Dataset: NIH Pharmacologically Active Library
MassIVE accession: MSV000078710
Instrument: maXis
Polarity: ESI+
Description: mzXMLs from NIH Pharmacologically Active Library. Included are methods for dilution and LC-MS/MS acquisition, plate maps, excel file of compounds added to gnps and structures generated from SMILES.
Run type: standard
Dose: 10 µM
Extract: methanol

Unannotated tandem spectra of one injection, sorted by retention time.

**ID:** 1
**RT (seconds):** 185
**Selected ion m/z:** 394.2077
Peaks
66.9534; 38
116.1123; 34
117.1117; 37
133.0306; 37
133.1018; 35
148.0385; 32
150.0910; 64
160.0399; 100
161.0038; 39
161.0366; 28
162.0485; 36
190.1152; 32
231.8886; 28
245.1248; 52
263.0692; 34
277.9299; 28
307.2377; 33
348.2974; 36

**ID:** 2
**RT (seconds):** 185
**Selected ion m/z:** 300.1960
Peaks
54.9983; 23
76.9458; 20
95.0847; 40
99.0449; 30
102.0912; 100
115.0395; 71
115.0701; 19
116.1043; 33
123.1163; 42
126.0533; 19
145.0506; 97
159.0637; 45
160.0682; 30
161.0695; 20
162.0739; 22
202.1058; 66
216.1216; 59
228.1257; 20

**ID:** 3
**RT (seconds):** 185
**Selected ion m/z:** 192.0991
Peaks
96.9361; 27
98.9810; 38
108.0782; 50
114.0878; 37
128.0009; 44
132.0796; 35
133.0811; 46
134.0607; 100
136.0852; 21
145.8365; 18
150.0910; 85
152.0671; 33
164.0640; 25
181.0781; 40
192.1010; 78

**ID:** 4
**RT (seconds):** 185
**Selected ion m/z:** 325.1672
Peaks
109.0447; 100
140.0446; 37
145.0491; 93
166.0663; 54
173.1530; 46
175.0281; 53
184.0444; 47
187.0539; 46
202.0711; 42
202.1049; 60
203.1108; 45
227.0769; 48
234.0717; 87
247.0781; 36
251.9294; 46
260.0947; 36
262.1047; 91
264.0904; 46

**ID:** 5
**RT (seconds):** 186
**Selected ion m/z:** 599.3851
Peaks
102.0906; 86
103.0943; 35
115.0381; 37
128.1045; 34
129.1362; 31
184.1714; 40
202.1022; 41
216.1206; 100
242.1473; 36
243.8818; 36
299.2005; 35
306.9308; 32
324.2083; 31
385.2693; 34
386.2648; 37
405.0468; 39
467.3284; 39
467.3714; 45

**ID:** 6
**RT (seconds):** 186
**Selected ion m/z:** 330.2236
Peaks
113.9604; 37
115.0381; 40
116.1110; 100
117.1182; 42
117.8474; 39
123.1168; 51
124.1237; 59
136.0689; 51
172.0678; 49
173.0774; 40
194.0961; 34
204.0963; 44
237.0730; 37
246.1375; 54
265.0746; 44
294.9158; 44
298.1180; 57
311.1963; 47

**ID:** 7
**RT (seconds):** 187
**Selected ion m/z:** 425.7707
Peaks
123.1109; 54
143.0950; 66
169.1068; 36
171.0693; 32
184.1278; 43
202.1080; 97
208.0737; 30
227.1544; 34
240.8698; 30
245.1361; 31
246.1375; 30
284.6844; 100
285.1763; 63
285.6870; 44
295.1551; 30
328.2315; 35
350.8951; 30
367.2632; 34

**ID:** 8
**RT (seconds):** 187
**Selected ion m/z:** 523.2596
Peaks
80.0993; 62
100.9991; 60
221.0670; 74
245.1039; 100
246.1000; 56
288.1393; 94
301.1489; 69
312.9544; 58
317.8998; 49
330.1201; 55
331.1151; 60
331.1516; 53
338.1681; 47
359.1259; 62
394.8211; 54
394.8686; 52
422.1891; 52
450.1810; 69

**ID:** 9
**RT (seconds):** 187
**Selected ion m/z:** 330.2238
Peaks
102.0962; 13
105.0435; 11
115.0400; 13
116.1064; 100
117.1045; 12
121.0976; 12
123.1183; 25
129.9494; 11
141.1396; 11
142.1168; 13
174.0998; 14
181.0674; 11
196.9711; 13
202.1050; 23
212.9135; 14
260.9653; 12
278.9229; 12
302.1997; 11

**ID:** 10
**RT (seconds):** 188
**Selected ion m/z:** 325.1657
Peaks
117.8884; 56
145.0539; 38
166.0663; 42
170.0658; 43
170.0831; 38
193.1294; 47
202.1163; 51
206.0002; 47
228.0702; 42
228.1303; 40
234.0735; 65
242.0968; 40
245.0705; 41
246.0749; 53
248.0741; 39
262.0996; 58
269.0901; 100
272.8925; 55

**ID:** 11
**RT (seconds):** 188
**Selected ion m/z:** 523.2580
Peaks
91.0531; 52
146.9659; 43
152.0277; 50
205.0728; 42
208.0650; 43
259.1173; 42
274.9713; 61
286.1324; 41
288.1464; 100
314.1196; 49
332.1341; 60
337.1768; 40
359.1417; 58
360.1193; 40
373.9262; 43
374.9006; 44
387.8325; 47
417.3484; 42

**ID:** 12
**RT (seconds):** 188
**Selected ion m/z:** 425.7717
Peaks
60.0098; 80
132.9319; 82
143.0901; 84
145.0491; 62
166.1586; 58
167.1608; 84
184.1335; 80
202.1125; 100
228.1273; 64
245.1521; 80
247.1720; 76
274.8062; 47
285.1804; 65
286.2032; 64
307.2446; 91
311.8672; 69
314.2126; 56
324.2189; 84

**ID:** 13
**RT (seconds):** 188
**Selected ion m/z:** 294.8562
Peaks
71.9134; 17
92.8836; 17
99.0428; 18
102.0897; 100
105.9512; 20
115.0316; 16
123.1155; 98
124.1205; 24
140.1388; 16
143.0894; 46
145.0461; 60
149.0217; 18
159.0097; 16
159.0609; 31
202.1043; 92
203.1049; 30
216.1321; 26
245.1516; 16

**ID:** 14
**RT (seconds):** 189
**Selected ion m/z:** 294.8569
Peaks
44.9141; 15
99.0425; 18
102.0912; 70
115.0364; 28
123.1179; 29
124.1170; 23
128.1026; 16
138.1829; 19
143.0924; 34
145.0476; 93
159.0652; 29
188.0897; 16
192.9386; 19
202.1057; 100
216.1177; 30
227.1363; 32
245.1422; 31
266.9183; 17

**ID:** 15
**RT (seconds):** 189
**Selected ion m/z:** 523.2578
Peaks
91.0578; 57
102.0902; 48
150.9767; 60
194.8843; 51
201.0396; 47
232.0734; 56
233.0933; 88
244.1117; 54
245.0954; 82
247.1063; 65
286.1313; 84
288.1459; 69
289.1488; 100
312.9648; 69
328.3322; 62
332.1378; 85
359.9455; 49
377.2315; 56

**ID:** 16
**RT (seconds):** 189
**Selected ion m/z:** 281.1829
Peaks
97.9933; 33
109.0674; 47
123.1150; 92
127.9806; 54
136.8990; 32
137.0606; 58
138.0636; 41
140.1435; 40
145.0491; 100
147.0683; 42
178.0853; 36
196.0336; 33
202.1046; 51
208.0983; 93
211.1310; 31
226.0966; 39
227.1453; 40
232.9688; 33

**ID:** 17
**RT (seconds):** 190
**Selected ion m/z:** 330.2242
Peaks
96.0737; 22
100.8530; 20
100.9370; 22
114.0941; 26
115.0386; 24
116.0735; 26
116.1077; 100
118.1240; 24
123.0856; 21
123.1144; 22
142.1221; 37
145.0489; 25
159.0672; 22
168.9306; 39
194.9202; 24
288.9098; 20
298.9109; 23
328.2057; 22

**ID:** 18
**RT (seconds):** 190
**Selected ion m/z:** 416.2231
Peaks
99.0420; 22
102.0923; 23
115.0403; 29
123.1175; 19
124.1235; 18
143.0851; 18
145.0510; 41
159.0647; 79
162.9744; 20
174.0103; 19
202.1057; 82
211.8255; 19
216.1211; 100
217.1272; 26
242.1308; 18
251.0515; 20
256.8432; 18
273.9059; 18

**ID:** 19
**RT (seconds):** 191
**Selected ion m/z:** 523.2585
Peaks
91.0538; 57
95.0114; 30
149.1211; 37
190.2220; 34
220.0919; 31
221.0980; 31
233.1357; 34
281.1542; 38
287.1360; 45
288.1446; 71
302.1267; 34
330.1124; 36
332.1293; 43
359.1300; 32
387.2048; 30
401.4768; 32
422.1721; 41
523.2637; 100

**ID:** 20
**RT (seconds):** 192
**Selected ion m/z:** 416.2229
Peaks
99.0411; 21
102.0881; 17
115.0369; 21
123.1150; 36
145.0477; 39
146.0550; 19
150.1022; 19
159.0636; 29
202.1061; 100
204.1187; 28
216.1224; 17
219.0205; 24
225.0858; 18
247.1375; 20
248.9146; 17
261.0742; 18
274.8883; 18
295.8114; 21

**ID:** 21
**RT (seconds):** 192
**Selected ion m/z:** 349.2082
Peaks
99.0428; 28
102.0917; 18
107.0480; 64
114.0534; 52
115.0632; 17
116.0671; 57
119.0831; 26
145.0523; 18
147.0807; 27
157.8370; 16
158.0786; 34
159.0613; 34
202.1052; 37
216.1222; 36
222.1130; 100
227.1420; 23
307.1988; 16
349.2073; 71

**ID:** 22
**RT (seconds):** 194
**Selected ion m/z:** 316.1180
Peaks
85.9638; 51
103.8777; 44
139.8913; 51
145.0489; 35
154.0614; 42
168.0934; 39
185.0121; 39
191.0657; 38
197.0826; 100
225.0799; 36
231.8943; 46
237.8823; 40
239.0349; 36
260.0572; 40
262.0464; 36
274.0870; 39
286.9677; 36
316.1227; 40

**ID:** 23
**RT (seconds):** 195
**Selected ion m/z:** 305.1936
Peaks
118.1045; 42
123.1144; 78
132.0382; 100
145.0502; 41
147.0623; 41
158.9242; 41
161.0718; 47
162.0878; 42
174.0891; 43
187.1054; 41
190.1067; 71
193.0933; 51
202.1302; 44
203.1105; 50
205.1238; 77
228.1181; 46
231.1440; 74
234.9475; 41

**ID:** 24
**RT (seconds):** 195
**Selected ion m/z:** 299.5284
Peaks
90.9580; 29
95.0852; 23
99.0424; 27
100.0531; 29
115.0635; 29
116.1052; 46
123.1133; 100
142.1225; 24
145.0489; 55
159.0622; 38
170.0760; 23
198.1879; 26
202.1107; 77
203.1049; 26
212.9161; 32
216.1270; 35
219.8845; 33
230.9285; 24

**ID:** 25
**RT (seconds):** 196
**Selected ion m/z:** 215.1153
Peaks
105.0679; 33
115.0542; 25
131.0703; 51
140.0444; 38
143.0733; 34
144.0774; 57
155.0611; 32
157.0759; 44
159.0654; 36
168.0806; 27
171.0878; 48
172.0955; 100
174.0919; 74
198.0970; 27
199.0836; 33
200.0933; 58
201.0959; 28
215.1152; 80

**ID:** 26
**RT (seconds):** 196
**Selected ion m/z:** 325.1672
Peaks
96.9948; 34
109.0453; 40
110.0511; 28
141.0518; 25
146.0575; 29
166.0634; 45
220.0581; 26
222.0682; 24
222.0951; 38
228.1302; 24
234.0721; 58
237.0604; 30
240.0763; 25
246.0671; 35
247.0790; 48
248.0896; 26
260.0704; 29
262.1011; 100

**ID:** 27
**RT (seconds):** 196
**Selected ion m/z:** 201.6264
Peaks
105.0536; 24
108.0512; 24
110.0549; 27
111.0490; 24
116.0561; 28
117.0513; 43
119.0734; 29
120.0455; 88
121.0478; 100
134.0563; 29
136.0742; 26
150.0863; 40
153.1045; 31
154.0640; 28
154.0813; 37
155.0811; 25
161.1072; 33
169.0732; 25

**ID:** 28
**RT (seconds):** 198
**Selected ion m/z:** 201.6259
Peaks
94.0651; 11
95.0735; 17
96.0776; 14
99.0640; 13
112.0749; 12
117.0583; 23
120.0446; 100
121.0542; 20
125.0677; 14
133.0480; 35
134.0598; 24
139.9502; 13
144.0773; 17
150.0896; 22
153.0642; 19
168.0800; 14
169.0909; 14
182.0929; 18

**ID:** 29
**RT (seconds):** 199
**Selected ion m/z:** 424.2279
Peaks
149.0191; 37
160.0352; 42
186.9530; 33
192.0492; 37
201.0874; 31
218.0791; 42
234.8163; 25
245.1420; 34
255.1491; 38
288.1525; 24
293.1338; 30
298.1853; 46
298.8800; 32
332.2206; 35
345.1578; 35
346.1496; 43
410.2182; 29
424.2307; 100

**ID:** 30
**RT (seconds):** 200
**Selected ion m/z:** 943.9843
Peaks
424.2343; 42
425.2452; 34
460.0119; 31
518.9313; 20
539.3830; 28
543.8577; 36
545.2418; 29
546.2369; 22
576.1807; 36
616.8393; 40
617.0914; 43
685.6984; 36
705.0657; 45
741.7281; 40
828.6630; 45
845.0209; 22
864.2225; 30
943.9871; 100

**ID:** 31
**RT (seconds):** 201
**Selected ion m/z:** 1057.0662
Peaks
114.1027; 34
136.0688; 66
224.1225; 39
390.2857; 22
401.9279; 33
413.2716; 26
427.1929; 40
430.7506; 20
595.6929; 32
681.8157; 23
695.7158; 20
777.6260; 24
893.2507; 26
929.9069; 27
943.9827; 100
944.0968; 27
944.2252; 34
944.9532; 30

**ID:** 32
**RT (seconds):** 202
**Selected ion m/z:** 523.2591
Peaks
172.9747; 34
173.9998; 31
221.1010; 34
229.9495; 34
233.1051; 79
247.1115; 33
247.9297; 34
271.1220; 56
286.1249; 48
288.1454; 96
289.1454; 65
293.9932; 29
331.1211; 59
332.1324; 100
378.1445; 31
378.1900; 43
422.1764; 51
523.2573; 88

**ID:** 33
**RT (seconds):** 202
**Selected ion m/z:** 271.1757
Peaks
44.9595; 44
114.9718; 30
135.9457; 38
148.9195; 30
153.1217; 43
157.1127; 33
158.0998; 30
168.0780; 40
172.0989; 30
181.1717; 33
184.1080; 54
185.1160; 100
198.1271; 80
210.1198; 29
212.1414; 58
213.1399; 37
226.1543; 49
271.1740; 42

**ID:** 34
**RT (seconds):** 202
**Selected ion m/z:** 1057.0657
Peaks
136.0804; 39
185.1151; 34
241.0673; 44
292.2382; 43
421.1913; 31
441.8884; 35
484.8727; 42
553.2228; 34
628.9300; 51
630.6833; 35
876.7127; 44
943.2037; 35
943.9609; 32
944.0007; 100
945.0079; 66
945.3322; 36
988.6120; 36
1030.6420; 35

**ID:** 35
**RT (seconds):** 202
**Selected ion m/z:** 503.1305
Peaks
107.0047; 47
135.0954; 37
163.0685; 35
187.1340; 61
191.9913; 44
199.0238; 41
207.0984; 55
219.0945; 71
220.0853; 53
221.0904; 41
271.9724; 43
283.0278; 100
285.0271; 68
303.0389; 40
313.0330; 38
337.0266; 40
413.8544; 42
503.1338; 36

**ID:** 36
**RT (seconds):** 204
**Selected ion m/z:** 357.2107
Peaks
99.0439; 45
101.0270; 40
102.0912; 100
115.0379; 36
115.0616; 46
123.1146; 42
124.1213; 45
128.1134; 44
144.0630; 42
145.0518; 46
156.0965; 36
158.0547; 39
158.9593; 44
159.0676; 50
191.0602; 51
202.1046; 88
216.1169; 80
245.1482; 52

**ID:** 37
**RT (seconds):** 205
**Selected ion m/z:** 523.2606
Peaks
91.0567; 16
198.0898; 15
206.0741; 14
220.0943; 15
221.0989; 21
233.0990; 19
236.9591; 14
245.1007; 26
287.1300; 19
287.1571; 15
288.1431; 56
314.1227; 19
331.1138; 28
332.1329; 83
333.1302; 32
333.1557; 15
422.1854; 20
523.2659; 100

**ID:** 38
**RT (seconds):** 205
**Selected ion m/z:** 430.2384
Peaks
95.0851; 9
99.0434; 23
102.0881; 27
115.0368; 20
123.1166; 18
124.1190; 9
130.9927; 10
159.0633; 63
160.0673; 9
183.1191; 12
208.7745; 10
215.9239; 11
216.1222; 100
310.0942; 12
318.3785; 9
329.1763; 9
355.2024; 10
366.1761; 12

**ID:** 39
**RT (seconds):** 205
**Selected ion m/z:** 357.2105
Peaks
68.9038; 35
102.0921; 37
115.0464; 38
116.1013; 30
128.0457; 31
133.0464; 37
143.0875; 37
144.0815; 33
159.0630; 100
202.1048; 63
207.9097; 41
212.1268; 37
215.0940; 34
216.1169; 43
217.1306; 33
233.0687; 33
324.2153; 46
355.2028; 34

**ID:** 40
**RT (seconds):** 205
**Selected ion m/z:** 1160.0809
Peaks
89.9698; 24
189.0516; 24
198.9844; 36
239.0881; 100
240.0330; 33
240.1008; 31
241.0640; 69
241.1444; 27
345.1465; 39
451.4835; 30
520.8278; 23
601.9316; 29
610.7487; 24
671.8006; 24
698.3846; 46
710.3918; 23
823.7121; 31
899.7339; 25

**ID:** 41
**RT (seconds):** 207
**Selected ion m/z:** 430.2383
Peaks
99.0468; 75
102.0895; 36
110.1008; 35
115.0381; 61
116.0414; 30
123.1175; 41
124.1169; 30
151.0060; 34
159.0641; 78
216.1230; 100
217.1336; 37
218.1232; 34
263.1238; 32
300.2097; 31
321.9080; 35
325.3418; 31
350.2276; 38
406.0804; 32

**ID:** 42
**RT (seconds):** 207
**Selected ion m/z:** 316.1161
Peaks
101.0250; 55
105.0434; 35
113.1035; 41
123.0769; 42
126.0201; 43
145.0154; 57
148.0851; 49
155.0191; 41
167.0684; 43
194.9009; 35
195.0676; 38
231.0374; 39
232.0490; 38
236.0716; 37
260.0621; 39
262.0594; 100
285.1836; 40
311.1889; 41

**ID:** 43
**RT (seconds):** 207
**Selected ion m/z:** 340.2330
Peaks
99.0462; 23
109.0445; 23
117.0513; 23
152.1651; 17
168.0883; 18
181.0511; 19
189.0818; 24
192.0630; 17
193.0823; 18
194.0947; 79
195.1010; 100
196.1057; 21
202.0963; 17
205.0013; 20
222.8846; 24
239.1153; 20
249.0341; 18
316.2054; 20

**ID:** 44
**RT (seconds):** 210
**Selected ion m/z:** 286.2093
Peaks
123.1187; 65
129.0658; 100
130.1038; 40
141.1512; 34
145.0464; 41
170.0891; 39
184.1131; 60
185.1160; 84
186.1248; 33
186.1567; 100
196.1069; 38
198.1345; 47
202.1039; 55
227.1629; 39
228.1149; 36
240.1714; 34
241.1381; 38
260.9130; 40

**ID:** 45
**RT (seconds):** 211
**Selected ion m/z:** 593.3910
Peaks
87.9407; 21
145.0560; 24
171.0741; 22
176.9235; 34
208.0675; 22
208.1446; 100
209.1657; 26
252.1216; 19
308.1945; 17
309.1973; 17
330.8575; 23
348.1629; 20
370.8528; 27
407.2560; 24
414.2995; 24
438.7388; 20
451.9868; 27
504.0177; 26

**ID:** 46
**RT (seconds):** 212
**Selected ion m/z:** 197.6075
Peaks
54.0341; 38
95.0580; 37
98.0917; 39
108.0429; 33
117.0534; 32
120.0397; 34
121.0647; 33
124.9965; 36
130.0298; 100
134.9820; 35
135.0653; 28
138.9466; 33
138.9707; 45
144.0749; 33
160.0442; 47
174.9753; 40
176.9634; 46
190.1013; 33

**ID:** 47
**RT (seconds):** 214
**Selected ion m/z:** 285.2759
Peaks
94.0439; 47
105.8794; 55
123.1188; 40
145.0528; 100
180.1711; 51
182.9711; 40
183.0962; 42
185.1204; 38
199.1362; 93
202.1162; 44
203.1134; 33
205.1325; 36
206.9725; 46
209.0624; 43
212.1430; 45
214.9162; 40
224.1494; 72
270.1374; 39

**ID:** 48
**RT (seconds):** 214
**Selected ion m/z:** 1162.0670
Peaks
181.0466; 17
205.0584; 12
239.1613; 15
240.0640; 14
241.0677; 100
242.0733; 25
377.9434; 16
593.7367; 11
621.5593; 21
630.3636; 16
672.2914; 11
820.9972; 15
894.8873; 16
903.4401; 15
907.6088; 11
942.8129; 18
943.9866; 15
945.9944; 12

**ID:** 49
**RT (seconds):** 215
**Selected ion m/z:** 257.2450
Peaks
123.0393; 37
142.8876; 41
159.9925; 43
161.0769; 56
165.0655; 44
166.0816; 46
167.0860; 48
167.8588; 41
168.0832; 40
171.1055; 38
172.1146; 42
184.1156; 72
185.1222; 100
185.1422; 48
200.1064; 41
210.1257; 51
230.1126; 41
241.1786; 39

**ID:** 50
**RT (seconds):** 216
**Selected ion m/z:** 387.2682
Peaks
102.0861; 15
116.1078; 12
127.9332; 18
149.9365; 14
178.1204; 29
189.9284; 19
191.0217; 13
205.0611; 18
205.1273; 100
206.1314; 14
235.1306; 14
242.9216; 16
250.9664; 14
255.9413; 12
262.9462; 13
280.9173; 13
284.1693; 13
369.0461; 14

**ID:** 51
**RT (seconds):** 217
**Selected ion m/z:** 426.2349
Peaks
98.0946; 9
130.0269; 12
133.0266; 7
136.0450; 3
148.0394; 3
150.0888; 7
160.0375; 24
162.0534; 11
163.0380; 100
164.0434; 12
190.1094; 5
191.1168; 4
202.0864; 15
234.1120; 7
247.1814; 23
248.1805; 9
394.2151; 4
426.2377; 28

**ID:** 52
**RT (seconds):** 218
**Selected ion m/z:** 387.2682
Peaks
98.0917; 12
108.9780; 11
139.0451; 16
148.0899; 10
149.0215; 14
150.9350; 9
151.9294; 13
178.1217; 10
179.1839; 9
202.1048; 13
204.9243; 13
205.0596; 25
205.1299; 100
206.1384; 19
206.1914; 10
207.1385; 14
215.8918; 13
223.1342; 12

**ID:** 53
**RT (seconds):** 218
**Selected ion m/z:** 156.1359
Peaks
98.9986; 100
100.9972; 34
106.9615; 40
107.0850; 30
124.9710; 38
128.0030; 31
154.0096; 30

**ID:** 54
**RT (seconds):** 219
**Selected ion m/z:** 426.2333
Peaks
98.0917; 27
99.0977; 14
130.0241; 17
133.0260; 15
135.0428; 19
149.0798; 15
160.0383; 66
162.0551; 22
163.0373; 100
164.0440; 32
190.1095; 22
202.0841; 26
203.0957; 17
245.1226; 15
247.1802; 65
285.1889; 19
322.8763; 14
426.2389; 19

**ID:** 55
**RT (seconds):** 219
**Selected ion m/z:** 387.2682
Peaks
63.9025; 12
104.9883; 13
116.1056; 14
137.0642; 10
155.1727; 10
178.1200; 52
179.1226; 12
189.0844; 13
196.1271; 13
205.1298; 100
223.1480; 9
236.9316; 12
239.8665; 12
252.9187; 10
259.0110; 12
285.0994; 10
334.8449; 10
342.9130; 12

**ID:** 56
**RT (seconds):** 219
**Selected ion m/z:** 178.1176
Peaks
107.0768; 17
122.9730; 43
124.9854; 45
126.0446; 44
134.0977; 54
134.9403; 40
136.9408; 39
139.9502; 47
146.0815; 32
176.1382; 100

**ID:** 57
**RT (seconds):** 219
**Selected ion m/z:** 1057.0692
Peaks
133.9871; 39
136.0716; 100
154.0886; 33
158.9593; 44
193.1513; 38
358.9791; 28
394.2235; 41
395.2121; 35
645.3481; 25
776.6877; 33
815.9912; 33
835.2012; 28
837.7687; 25
843.9329; 25
873.2269; 28
943.9556; 51
944.0031; 70
945.1551; 28

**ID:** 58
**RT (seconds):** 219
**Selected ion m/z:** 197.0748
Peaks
50.9526; 5
96.0405; 44
102.0298; 48
116.9328; 49
116.9737; 45
120.9529; 31
130.0301; 100
133.9779; 56
138.9536; 52
138.9700; 37
139.9690; 48
148.0439; 58
149.0895; 63
156.9755; 35
174.9717; 51
181.0751; 30
194.0791; 53

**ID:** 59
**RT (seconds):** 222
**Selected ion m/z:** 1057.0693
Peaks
136.0829; 47
137.0760; 52
158.0848; 46
566.8589; 35
654.7010; 40
661.9682; 37
716.7833; 42
727.8404; 31
755.8397; 41
770.6259; 31
799.1136; 48
830.0154; 27
918.3317; 38
924.9846; 35
943.9753; 100
944.1027; 33
944.9814; 56
1005.8468; 31

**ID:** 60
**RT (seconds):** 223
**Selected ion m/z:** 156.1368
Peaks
98.9995; 100
100.0849; 18
100.9950; 62
104.0604; 18
116.9781; 35
124.9765; 50
124.9943; 24
126.0067; 20
154.0161; 38
154.1777; 8

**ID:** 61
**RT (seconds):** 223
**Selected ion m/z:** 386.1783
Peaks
53.0728; 7
91.0542; 12
99.0422; 8
117.8343; 10
119.0401; 16
119.0839; 20
125.0144; 7
136.0605; 59
137.0632; 9
163.0838; 8
184.1334; 7
196.9346; 7
205.1301; 23
206.1292; 9
254.1396; 100
255.1442; 42
256.1516; 12
328.1085; 8

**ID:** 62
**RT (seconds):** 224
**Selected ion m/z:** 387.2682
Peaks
61.0254; 16
102.0981; 17
113.0547; 15
123.0083; 15
123.1033; 18
136.0602; 100
137.0602; 22
139.0709; 18
153.9577; 15
156.0690; 19
162.0812; 14
178.1180; 30
179.1242; 21
203.0821; 16
205.1310; 67
206.1331; 26
254.1414; 41
255.1359; 28

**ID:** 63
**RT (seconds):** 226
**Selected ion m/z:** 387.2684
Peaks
82.9584; 5
112.9426; 5
127.1262; 5
136.0594; 4
146.9319; 4
150.0949; 4
154.1603; 5
178.0161; 5
178.1197; 25
179.1225; 8
180.1229; 4
196.1294; 6
202.1106; 5
205.1309; 100
206.1299; 13
213.1165; 4
223.0777; 4
259.0393; 6

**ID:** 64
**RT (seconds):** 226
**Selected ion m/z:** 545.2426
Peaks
133.0924; 57
135.0028; 46
203.1190; 42
205.1266; 52
217.0807; 38
220.9246; 38
301.8499; 38
318.3359; 49
347.0498; 49
361.0551; 56
361.0703; 40
365.1714; 40
404.9940; 48
410.2301; 38
419.4038; 51
431.9698; 43
466.1536; 43
545.2422; 100

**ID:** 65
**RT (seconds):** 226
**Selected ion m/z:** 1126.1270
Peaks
135.0051; 17
178.1436; 12
179.1172; 19
204.8018; 22
205.1283; 100
206.1378; 28
208.1308; 21
223.0866; 14
485.2890; 15
485.8372; 16
555.3172; 20
660.8519; 14
760.8381; 14
762.2773; 18
767.2256; 18
768.8142; 15
802.8819; 16
865.7614; 14

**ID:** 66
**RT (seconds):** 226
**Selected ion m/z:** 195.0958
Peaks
52.0180; 47
120.0408; 100
130.0332; 17
133.0258; 42
136.0710; 29
138.9555; 52

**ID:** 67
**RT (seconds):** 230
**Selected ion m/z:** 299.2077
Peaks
128.0682; 19
134.9888; 22
135.1207; 19
157.8945; 22
169.0815; 39
181.0977; 22
184.1127; 67
185.1178; 46
191.1922; 22
195.1008; 19
196.1164; 35
199.8895; 20
212.1426; 32
213.1422; 23
226.1634; 43
227.1407; 20
254.1909; 35
299.2076; 100

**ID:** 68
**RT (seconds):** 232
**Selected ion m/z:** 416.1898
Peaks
171.1028; 83
192.0326; 79
195.0314; 81
207.0583; 64
213.9717; 53
240.9127; 49
274.9676; 100
287.2173; 72
290.1493; 36
292.9054; 70
303.9110; 70
304.8660; 64
317.1545; 23
322.1007; 83
330.1811; 28
353.0603; 77
356.3967; 62

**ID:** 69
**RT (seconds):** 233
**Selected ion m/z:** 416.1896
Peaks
127.0746; 25
134.9750; 32
142.0750; 28
176.1461; 24
193.0821; 32
198.9339; 37
211.0613; 27
237.9099; 23
241.0362; 21
247.1779; 23
273.1454; 37
276.2297; 22
295.0485; 23
298.8832; 29
329.9676; 25
395.1724; 27
396.2929; 32
416.1916; 100

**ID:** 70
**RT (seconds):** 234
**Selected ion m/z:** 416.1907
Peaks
94.9435; 62
162.0887; 55
170.0447; 80
183.0921; 60
187.8384; 58
198.9675; 73
201.0872; 67
216.9047; 53
228.1299; 66
241.0980; 56
247.2186; 85
257.0377; 75
265.1194; 67
265.8718; 53
288.8656; 62
300.8892; 100
314.8227; 62
402.2018; 62

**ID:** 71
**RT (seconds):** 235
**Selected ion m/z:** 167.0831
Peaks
115.0549; 25
121.0843; 27
127.0544; 24
128.0614; 26
129.0703; 24
139.9007; 24
140.9455; 24
141.0684; 28
150.0520; 24
152.0614; 100
155.9745; 31
165.0689; 47

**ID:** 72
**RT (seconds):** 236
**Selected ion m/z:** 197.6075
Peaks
98.0838; 20
102.0335; 28
108.0460; 30
117.0594; 28
118.0612; 40
120.0447; 100
121.0507; 55
130.0279; 90
133.0244; 34
133.0540; 47
134.0610; 30
135.0679; 34
138.9573; 36
145.0768; 29
148.0851; 26
150.0893; 97
175.0820; 25
177.0972; 34

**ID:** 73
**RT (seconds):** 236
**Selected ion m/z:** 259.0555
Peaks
102.0881; 44
109.0694; 59
119.0821; 50
119.1581; 7
131.0520; 29
165.0775; 39
166.0764; 100
167.0808; 13
168.0470; 48
168.0867; 36
185.1123; 34
195.0397; 52
198.9227; 42
212.0486; 43
236.9071; 30
247.0654; 30
254.9137; 31

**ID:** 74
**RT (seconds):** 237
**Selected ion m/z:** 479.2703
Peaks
148.1118; 42
187.8768; 38
198.0927; 42
205.0641; 33
245.1016; 55
247.1249; 33
258.0697; 41
259.1227; 43
264.0384; 35
264.0610; 37
271.1058; 34
272.1167; 39
287.1363; 100
288.1344; 58
289.1028; 34
360.1115; 33
372.2075; 42
479.2682; 40
